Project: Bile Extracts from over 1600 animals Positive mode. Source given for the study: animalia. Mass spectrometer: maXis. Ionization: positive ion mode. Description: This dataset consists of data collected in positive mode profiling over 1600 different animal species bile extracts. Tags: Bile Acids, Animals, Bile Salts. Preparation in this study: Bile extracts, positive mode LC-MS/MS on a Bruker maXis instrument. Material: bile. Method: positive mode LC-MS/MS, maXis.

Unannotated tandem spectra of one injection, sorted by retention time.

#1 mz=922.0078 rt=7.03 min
158.9692   4, 184.0720   9, 301.0734   9, 301.1399   57, 302.1420   11, 336.2350   3, 386.8400   3, 592.2538   3, 614.3913   3, 643.9719   3, 666.4855   3, 789.9827   4, 922.0170   100

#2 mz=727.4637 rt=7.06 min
146.9809   7, 184.0187   3, 184.0728   43, 509.2801   3, 531.2635   3, 542.4070   4, 542.4850   15, 543.4877   9, 666.3956   3, 666.4788   9, 667.4837   5, 725.4392   6, 725.5497   5, 727.4608   100

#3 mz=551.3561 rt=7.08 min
171.0646   2, 184.0754   5, 185.0783   1, 199.0880   1, 287.1235   1, 453.2197   2, 509.2106   2, 509.2768   15, 510.2813   5, 511.2577   1, 549.2086   2, 549.2520   1, 549.3353   8, 551.3539   100

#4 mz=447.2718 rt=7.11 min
141.0551   5, 184.0730   17, 199.0561   7, 318.2846   6, 321.1296   7, 447.2730   100

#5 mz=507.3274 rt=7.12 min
111.0430   2, 155.0634   2, 171.0627   1, 243.1193   1, 259.1080   1, 264.0760   1, 271.1555   1, 381.1978   2, 421.2233   1, 453.2001   2, 504.3446   1, 505.2661   1, 505.3072   2, 507.3282   100

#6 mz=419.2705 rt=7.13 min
106.0691   3, 140.0697   3, 163.0211   3, 182.9280   5, 182.9510   8, 184.0707   6, 199.0882   3, 232.0964   3, 293.1371   11, 301.2163   4, 331.7644   3, 417.2408   4, 417.2678   3, 419.2743   100

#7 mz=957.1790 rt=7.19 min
149.0233   4, 184.0770   5, 244.9889   4, 245.0128   3, 245.0833   3, 246.0137   4, 247.0141   5, 299.1282   20, 489.0826   100, 490.0845   30, 491.0786   55, 492.0821   19, 493.0208   4, 493.0848   7

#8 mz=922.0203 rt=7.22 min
108.0850   5, 226.9460   3, 301.1431   25, 302.1423   5, 304.2167   4, 362.8783   3, 645.0153   4, 726.5613   4, 789.9800   3, 922.0094   100

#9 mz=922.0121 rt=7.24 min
184.0751   16, 301.1378   27, 302.1344   3, 341.3041   4, 349.2148   7, 459.1449   4, 625.7938   5, 677.9421   3, 789.9905   4, 918.6147   4, 922.0120   100

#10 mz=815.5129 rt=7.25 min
184.0734   100, 185.0730   6, 186.0752   4, 349.2092   4, 489.0963   5, 813.5166   4, 815.5040   39

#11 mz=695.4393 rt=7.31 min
158.0762   1, 158.9523   1, 184.0738   3, 185.0757   1, 226.9536   1, 374.0259   1, 431.2129   1, 554.2783   1, 596.3889   1, 653.3907   20, 654.3888   10, 655.3842   3, 693.4086   2, 695.4410   100

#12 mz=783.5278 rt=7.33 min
146.9801   4, 184.0725   100, 185.0787   9, 783.5198   36

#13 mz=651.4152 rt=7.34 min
184.0703   2, 199.0879   2, 257.1193   1, 551.3773   1, 609.2537   2, 609.3606   41, 610.3607   10, 611.3378   2, 649.4133   1, 651.4160   100

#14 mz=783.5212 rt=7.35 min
146.9772   5, 184.0722   100, 185.0751   6, 783.5165   54

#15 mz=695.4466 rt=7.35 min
135.0013   42, 136.0086   31, 158.9625   28, 184.0684   100, 218.9227   50, 276.1225   32, 338.2351   31, 381.2267   44, 474.0948   29, 526.2596   31, 653.3884   71, 654.2426   33, 654.3843   81, 693.4924   64

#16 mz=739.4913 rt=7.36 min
133.0952   2, 184.0717   14, 185.0723   6, 200.9521   2, 203.1576   2, 313.2513   2, 313.2770   6, 314.2531   2, 314.2804   2, 599.4993   11, 600.4941   3, 600.5258   4, 697.3977   2, 739.5004   100

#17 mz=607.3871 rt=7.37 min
155.0730   2, 184.0745   2, 301.1249   1, 507.3177   3, 508.3156   1, 565.3343   42, 566.2227   1, 566.3362   20, 567.3532   3, 607.3877   100

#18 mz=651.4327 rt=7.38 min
133.0937   1, 184.0697   2, 185.0629   1, 243.1154   2, 262.1089   1, 301.1445   1, 341.3218   1, 391.2003   1, 415.0341   1, 536.2934   1, 551.3510   1, 609.3548   6, 610.3671   4, 651.4380   100

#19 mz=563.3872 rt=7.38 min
141.0501   2, 155.0660   4, 183.1035   2, 184.0685   3, 186.0412   2, 216.0986   3, 229.0690   2, 437.2550   3, 521.2086   2, 521.3033   25, 522.2645   2, 522.3237   7, 561.2634   2, 563.3837   100

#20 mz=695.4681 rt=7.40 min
111.0400   1, 118.0800   1, 158.9570   2, 184.0690   3, 199.0977   2, 277.2136   1, 282.2714   1, 422.0287   1, 507.3569   1, 653.3589   1, 695.4688   100

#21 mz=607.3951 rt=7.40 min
127.0370   12, 171.0639   8, 184.0724   12, 199.0935   14, 200.9461   13, 218.0804   12, 226.9474   12, 507.3207   14, 509.2596   10, 537.3033   9, 546.2675   9, 565.3317   100, 566.3151   30, 586.2697   8

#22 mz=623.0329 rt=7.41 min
289.9408   11, 331.9529   15, 333.9500   10, 353.9640   8, 393.9726   28, 413.9814   16, 415.9799   15, 455.9879   26, 475.9939   20, 477.9870   43, 540.0057   100, 541.0137   12, 558.0180   39, 623.0294   97

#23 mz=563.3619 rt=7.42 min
188.0628   3, 243.1123   3, 435.2043   4, 437.2527   3, 463.2459   4, 463.2958   11, 464.2991   4, 521.3051   100, 522.3092   30, 523.3098   7

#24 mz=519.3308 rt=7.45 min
149.0224   5, 419.2738   5, 477.1739   5, 477.2799   100, 478.2858   30, 479.2853   4

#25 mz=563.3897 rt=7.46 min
127.0392   3, 171.0644   2, 188.0690   1, 199.0783   1, 232.0931   2, 259.1176   1, 287.1448   1, 337.2133   1, 437.2507   2, 521.1813   2, 521.2977   11, 522.2747   2, 522.3117   3, 563.3888   100

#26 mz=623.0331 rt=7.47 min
331.9567   10, 351.9551   9, 393.9662   28, 411.9838   7, 413.9722   11, 415.9726   14, 455.9877   17, 457.9863   10, 475.9955   21, 477.9928   39, 540.0048   100, 541.0087   10, 558.0148   34, 623.0317   89

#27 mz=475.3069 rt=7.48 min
185.0339   4, 200.0687   3, 307.1184   4, 349.1993   6, 433.1680   5, 433.2538   100, 434.1932   4, 434.2608   30, 475.3071   65

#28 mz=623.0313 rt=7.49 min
289.9368   10, 290.9286   10, 331.9546   9, 351.9625   14, 393.9670   25, 413.9716   19, 415.9746   19, 455.9881   27, 475.9931   28, 477.9868   45, 540.0061   100, 541.0004   11, 558.0162   34, 623.0283   86

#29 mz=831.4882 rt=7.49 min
146.9791   6, 149.0173   2, 149.0522   2, 184.0729   33, 226.9508   3, 358.8485   2, 645.4730   4, 646.4963   4, 647.4864   2, 769.4578   3, 827.5216   2, 828.5445   5, 829.5494   5, 831.4844   100

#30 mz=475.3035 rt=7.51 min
307.1139   5, 349.1949   6, 433.2559   100, 434.2560   20, 435.2478   5

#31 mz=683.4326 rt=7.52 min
107.0849   2, 161.0723   2, 184.0567   1, 200.9514   2, 243.1242   2, 245.0643   1, 282.1758   1, 301.2115   3, 544.2290   2, 557.3041   1, 566.2872   2, 680.4053   2, 681.4531   2, 683.4327   100

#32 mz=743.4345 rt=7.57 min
149.0247   8, 149.0581   2, 150.0641   2, 184.0732   36, 185.0791   2, 313.2722   6, 314.2739   3, 330.2793   3, 599.4767   6, 599.5185   5, 600.5076   5, 601.4967   3, 741.4811   9, 743.4327   100

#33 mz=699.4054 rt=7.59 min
184.0719   33, 248.0674   1, 577.3721   1, 697.4529   9, 699.4088   100

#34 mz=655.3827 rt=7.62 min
149.0566   1, 150.0610   1, 184.0751   1, 216.0993   1, 245.0976   1, 271.1541   1, 277.9609   1, 391.1700   1, 529.2399   1, 569.2698   1, 653.2524   1, 653.3237   1, 653.4153   8, 655.3805   100

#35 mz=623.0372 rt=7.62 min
289.9370   7, 331.9518   11, 351.9595   7, 393.9720   14, 413.9704   8, 415.9753   10, 455.9801   14, 475.9886   21, 477.9898   34, 540.0054   78, 541.0056   8, 558.0189   35, 621.4329   100, 623.0330   74

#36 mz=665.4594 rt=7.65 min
148.0122   1, 184.0758   2, 215.0820   1, 246.1030   2, 311.2879   2, 312.3039   1, 409.2186   1, 529.0038   1, 622.0197   1, 660.9794   1, 663.4154   1, 665.4614   100

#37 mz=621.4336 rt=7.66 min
291.9395   3, 331.9444   4, 351.9611   4, 393.9708   10, 413.9744   8, 415.9732   6, 455.9850   10, 457.9856   4, 475.9946   11, 477.9907   19, 540.0057   42, 541.0125   5, 558.0195   13, 621.4340   100

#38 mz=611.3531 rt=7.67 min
184.0541   2, 187.0404   2, 200.9569   2, 203.0410   2, 203.0710   4, 278.0804   2, 283.2566   5, 347.1468   2, 489.3242   2, 525.2617   2, 575.2611   2, 609.3400   19, 609.3878   17, 611.3544   100

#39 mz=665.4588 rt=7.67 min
113.0582   1, 184.0689   2, 199.0962   2, 214.0751   1, 216.9213   1, 226.9358   1, 232.0892   1, 264.8570   1, 298.1714   1, 340.1303   1, 523.4645   1, 539.2998   1, 663.4633   1, 665.4564   100

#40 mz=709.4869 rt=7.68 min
126.0490   1, 184.0738   20, 185.0583   2, 185.0773   2, 186.0745   3, 199.0986   1, 211.0885   1, 243.1118   1, 287.1469   1, 289.1634   1, 296.2976   1, 347.1967   1, 709.4869   100

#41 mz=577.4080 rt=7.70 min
171.0657   2, 203.0693   2, 245.0806   2, 355.1887   8, 356.1844   2, 373.2003   11, 374.2027   2, 447.1334   8, 451.2527   2, 465.1525   3, 521.2151   25, 522.2190   6, 523.2202   2, 577.4078   100

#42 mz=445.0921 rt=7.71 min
178.1588   26, 246.1129   47, 289.1363   46, 341.2191   27, 359.2239   35, 364.2775   25, 403.2440   100

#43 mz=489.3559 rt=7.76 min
127.0263   2, 149.0243   17, 150.0285   2, 155.0868   2, 158.9635   2, 172.9600   2, 245.0704   2, 321.1626   2, 363.2137   8, 418.2731   2, 419.2823   4, 487.3067   2, 487.3657   6, 489.3525   100

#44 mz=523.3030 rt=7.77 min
126.1410   5, 148.0064   16, 149.0169   17, 151.0180   5, 157.0086   5, 181.0448   7, 184.0740   24, 218.9128   5, 486.2662   7, 487.2716   6, 506.4384   6, 521.2309   7, 521.3441   36, 523.3030   100

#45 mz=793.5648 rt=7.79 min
124.9988   4, 146.9807   10, 184.0722   100, 185.0728   13, 595.4722   4, 621.4800   4, 793.5654   26

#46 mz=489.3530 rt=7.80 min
112.0422   4, 127.0359   5, 135.0063   4, 149.0228   46, 150.0262   11, 152.0792   4, 184.0739   5, 204.0581   4, 341.1967   4, 487.3672   19, 489.3541   100

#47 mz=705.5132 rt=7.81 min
184.0730   100, 185.0779   8, 705.5120   46

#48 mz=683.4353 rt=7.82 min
159.1091   3, 184.0745   4, 218.9230   4, 226.9617   3, 329.2266   3, 457.2846   3, 465.3016   3, 679.4369   4, 679.4736   6, 680.3156   5, 680.3960   6, 680.4744   39, 681.4755   9, 683.4321   100

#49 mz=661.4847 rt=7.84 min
184.0348   4, 184.0740   11, 226.9579   3, 301.1478   3, 385.2396   2, 475.0411   3, 595.3834   3, 661.4794   100

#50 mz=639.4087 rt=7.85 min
165.0988   4, 184.0703   13, 264.2543   5, 279.1032   3, 283.2622   5, 284.2622   3, 311.2657   7, 311.3026   5, 635.4682   5, 636.3722   3, 636.4559   28, 637.3860   6, 637.4471   9, 639.4075   100

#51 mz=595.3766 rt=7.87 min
124.9886   2, 127.0284   3, 145.0370   2, 171.0632   2, 184.0766   3, 200.9523   4, 262.0807   2, 388.7845   2, 591.4300   3, 592.3526   3, 592.4309   12, 593.3580   2, 593.4168   6, 595.3823   100

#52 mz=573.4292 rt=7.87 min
119.0876   5, 149.0174   2, 169.0271   3, 203.0691   13, 208.0589   3, 209.1101   3, 245.0810   5, 254.8807   3, 259.9105   3, 262.9230   3, 355.1048   3, 355.1852   37, 373.1859   4, 573.4334   100

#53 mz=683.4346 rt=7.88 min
176.0730   3, 184.0793   4, 216.9198   5, 226.9519   7, 272.1557   3, 411.1050   3, 679.3845   4, 679.4758   9, 680.4814   38, 681.3152   3, 681.3683   3, 681.4401   9, 681.4890   12, 683.4327   100

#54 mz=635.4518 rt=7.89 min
139.0739   3, 158.9643   4, 171.0546   2, 199.0961   4, 215.0934   2, 226.9471   2, 232.0889   2, 264.2654   4, 265.2715   2, 282.2768   3, 283.2629   5, 291.2319   3, 311.2933   2, 635.4470   100

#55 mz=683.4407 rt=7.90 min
146.9930   2, 155.0593   2, 184.0700   3, 200.9496   2, 215.0837   2, 216.9134   2, 411.2050   2, 623.3404   3, 679.4016   3, 679.4539   5, 679.4973   6, 680.4818   24, 681.4709   12, 683.4354   100

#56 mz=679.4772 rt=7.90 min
184.0750   3, 200.9523   6, 232.0914   2, 247.1969   2, 287.1512   2, 291.2255   3, 348.9530   2, 375.1231   2, 610.3242   4, 614.4167   2, 623.3447   3, 679.4728   100

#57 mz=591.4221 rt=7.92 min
155.0638   2, 156.0703   3, 165.0954   2, 179.0696   2, 184.0750   5, 200.9538   3, 215.0961   2, 216.9266   2, 241.0652   2, 271.1448   2, 291.2343   3, 303.0982   2, 591.4218   100

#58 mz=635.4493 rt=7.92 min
127.0361   3, 144.0665   2, 151.1061   2, 171.0620   3, 173.0659   2, 184.0718   4, 218.0647   2, 255.9323   2, 264.2676   5, 265.2666   2, 283.2536   8, 301.1301   2, 311.2883   3, 635.4499   100

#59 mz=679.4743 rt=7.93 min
165.0929   2, 184.0693   17, 185.0762   5, 186.0813   2, 226.9493   4, 270.1912   2, 315.1139   2, 336.9306   4, 347.1415   2, 676.4161   2, 677.3925   3, 679.4747   100

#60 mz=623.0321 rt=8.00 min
204.9724   10, 331.9559   11, 351.9623   13, 393.9647   26, 413.9803   11, 415.9702   19, 455.9827   25, 457.9816   11, 475.9958   35, 477.9865   45, 540.0046   100, 541.0111   16, 558.0125   31, 623.0319   99

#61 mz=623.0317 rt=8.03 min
290.9279   7, 331.9539   11, 351.9601   11, 393.9651   18, 413.9704   7, 415.9677   10, 416.9627   9, 455.9844   16, 457.9752   8, 475.9948   20, 477.9893   30, 540.0071   100, 558.0149   24, 623.0292   77

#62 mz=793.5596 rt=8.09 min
146.9834   14, 184.0725   100, 185.0765   9, 597.4885   4, 621.4871   7, 622.4810   4, 721.4726   5, 745.4293   4, 745.4865   5, 746.4799   6, 780.5494   16, 781.5508   8, 782.5668   6, 789.6030   4

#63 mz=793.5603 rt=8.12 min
146.9822   21, 184.0732   100, 185.0766   12, 597.4908   9, 598.4842   6, 621.4700   8, 622.4898   5, 721.4754   10, 745.4865   9, 746.4857   6, 780.5534   23, 781.5382   6, 781.5565   7, 782.5657   5

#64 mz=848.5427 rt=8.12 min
146.9815   100, 184.0723   24, 465.2291   7, 575.5017   25, 597.4857   53, 598.4908   30, 721.4781   51, 722.4817   21, 723.4872   8, 780.4324   9, 780.5515   98, 781.4837   12, 781.5503   55, 782.5568   12

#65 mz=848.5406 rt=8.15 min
146.9813   100, 184.0728   36, 575.4997   24, 576.5153   8, 597.4861   50, 598.4957   24, 721.4818   67, 722.4326   8, 722.4853   32, 780.5532   88, 781.5486   28, 781.5757   34, 782.5643   13, 846.6351   7

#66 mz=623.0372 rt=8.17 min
289.9420   9, 290.9323   9, 331.9435   10, 393.9656   22, 413.9726   21, 415.9734   16, 455.9823   23, 475.9641   15, 476.0032   16, 477.9879   34, 540.0078   81, 541.0117   13, 558.0158   36, 623.0342   100

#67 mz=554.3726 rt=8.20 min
141.0070   5, 175.0860   5, 184.0778   7, 216.9220   7, 218.0736   5, 220.1729   5, 226.9514   7, 419.2763   6, 465.2190   5, 551.2158   5, 551.3561   100, 552.2849   9, 552.3555   47, 554.3716   67

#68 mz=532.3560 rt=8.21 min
135.0013   8, 167.0687   5, 200.9529   10, 270.9821   5, 335.2377   5, 378.2148   5, 394.1898   5, 414.1847   5, 529.3067   5, 529.3851   12, 530.3921   9, 532.3585   100

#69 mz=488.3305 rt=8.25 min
149.0380   13, 158.9644   11, 246.9934   9, 284.3008   10, 377.2123   9, 486.3226   9, 488.3291   100

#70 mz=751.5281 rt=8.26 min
133.0878   1, 140.0644   1, 146.9811   3, 158.9656   2, 184.0711   20, 301.1375   3, 413.2672   21, 414.2686   4, 415.2596   2, 549.4810   2, 571.4744   5, 694.4946   2, 695.4543   2, 751.5326   100

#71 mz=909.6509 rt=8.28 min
146.9805   10, 184.0732   4, 575.4989   4, 597.4369   5, 597.4781   7, 598.4879   5, 721.4736   8, 722.4807   7, 780.5476   14, 781.5677   7, 782.5477   4, 839.5905   4, 840.6047   3, 909.6479   100

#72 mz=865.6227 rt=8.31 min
146.9850   13, 184.0726   18, 495.2885   7, 597.4909   7, 621.4904   11, 721.4958   7, 745.4907   8, 746.4694   8, 780.5540   11, 781.5514   10, 795.5646   16, 804.5626   9, 805.4655   7, 865.6204   100

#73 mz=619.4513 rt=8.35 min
127.0357   2, 155.0665   1, 171.0635   2, 331.9535   2, 393.9684   3, 413.9698   2, 415.9740   1, 455.9859   2, 475.9932   3, 477.9904   4, 493.3193   1, 540.0029   8, 558.0207   4, 619.4525   100

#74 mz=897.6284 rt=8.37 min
146.9764   1, 324.9966   2, 576.4982   1, 597.4775   1, 598.4838   1, 647.5103   1, 721.4818   1, 722.4886   1, 771.4889   1, 780.5533   4, 781.5588   2, 830.5687   1, 895.6084   1, 897.6265   100

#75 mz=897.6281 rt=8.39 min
146.9825   2, 324.9991   1, 325.9972   1, 575.5068   1, 597.4822   2, 598.4909   1, 647.5042   1, 721.4858   2, 780.5621   4, 781.5258   1, 781.5676   1, 830.5568   1, 831.5773   1, 897.6263   100

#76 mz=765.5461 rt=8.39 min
146.9814   1, 149.0217   1, 184.0734   12, 185.0747   2, 186.0786   1, 203.0692   1, 597.4824   1, 721.4794   1, 758.5665   1, 763.5347   1, 765.5467   100

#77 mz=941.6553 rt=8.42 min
146.9829   1, 184.0708   1, 597.4962   1, 621.4932   1, 747.4769   1, 780.5579   2, 781.5643   1, 804.4687   1, 804.5540   1, 805.5655   1, 806.5166   1, 806.5590   1, 809.5706   1, 941.6554   100

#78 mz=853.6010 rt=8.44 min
853.6024   100

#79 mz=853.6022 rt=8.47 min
781.5627   1, 853.6016   100

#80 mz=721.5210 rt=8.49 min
184.0718   1, 721.5219   100

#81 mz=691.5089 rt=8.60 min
111.0448   1, 171.0656   1, 184.0729   7, 199.0984   1, 216.9212   1, 271.1610   1, 282.2819   1, 633.4795   1, 689.4285   2, 689.5183   3, 689.8741   1, 689.9318   1, 691.5114   100

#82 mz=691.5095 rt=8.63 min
184.0744   7, 185.0788   1, 201.0704   1, 216.9244   1, 226.9500   1, 633.4500   1, 634.4742   1, 689.4449   3, 689.8419   1, 689.9338   3, 691.5103   100

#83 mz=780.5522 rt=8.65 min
146.9810   56, 184.0724   100, 185.0776   3, 465.2333   3, 575.5022   20, 576.5046   7, 597.4817   40, 598.4863   16, 599.4913   4, 721.4769   27, 722.4806   13, 723.4841   3, 780.5598   62

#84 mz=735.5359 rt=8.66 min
184.0219   1, 184.0738   20, 185.0786   1, 733.4550   1, 735.5357   100

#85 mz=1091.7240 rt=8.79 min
146.9803   3, 597.4703   4, 615.8405   3, 721.4745   6, 722.4811   3, 757.5121   3, 780.5522   18, 781.5477   10, 806.5736   5, 810.6201   4, 830.5704   5, 831.5653   4, 1089.7024   3, 1091.7258   100

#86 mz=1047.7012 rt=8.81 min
146.9783   3, 200.9471   2, 575.4982   3, 597.4957   4, 598.4898   2, 721.4806   4, 780.3844   3, 780.5522   16, 781.5453   7, 782.5633   5, 812.5302   2, 830.5849   2, 1045.6660   2, 1047.6969   100

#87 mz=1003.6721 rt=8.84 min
146.9829   3, 200.9538   3, 597.4874   2, 623.5220   2, 721.4717   2, 780.5135   4, 780.5669   4, 781.5545   3, 804.5569   3, 806.5530   3, 807.5686   3, 830.5790   2, 1001.6661   3, 1003.6750   100

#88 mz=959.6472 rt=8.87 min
146.9811   4, 226.9541   2, 515.3728   2, 542.4799   2, 597.4827   3, 647.4847   2, 725.5566   2, 780.5496   6, 781.5151   2, 781.5620   3, 782.5517   2, 956.6730   2, 957.6362   3, 959.6465   100

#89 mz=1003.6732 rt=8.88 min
226.9536   11, 313.1820   41, 314.1839   20, 553.3858   53, 554.3939   39, 559.4420   8, 597.4808   10, 721.4611   8, 725.5605   11, 780.5677   12, 806.5364   8, 810.5368   8, 1001.6569   12, 1003.6682   100

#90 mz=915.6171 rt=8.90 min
146.9810   5, 469.3639   4, 575.4956   2, 597.4670   4, 597.4963   5, 598.4814   4, 666.4887   3, 721.4767   10, 725.5388   3, 780.5465   16, 781.5610   6, 912.6376   7, 913.6373   7, 915.6144   100

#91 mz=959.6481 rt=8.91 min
146.9805   10, 226.9508   9, 313.1779   5, 542.4757   4, 553.3769   5, 554.3868   5, 597.4893   4, 666.4792   12, 721.4706   6, 725.5551   6, 780.5681   10, 781.5531   5, 957.6447   8, 959.6440   100
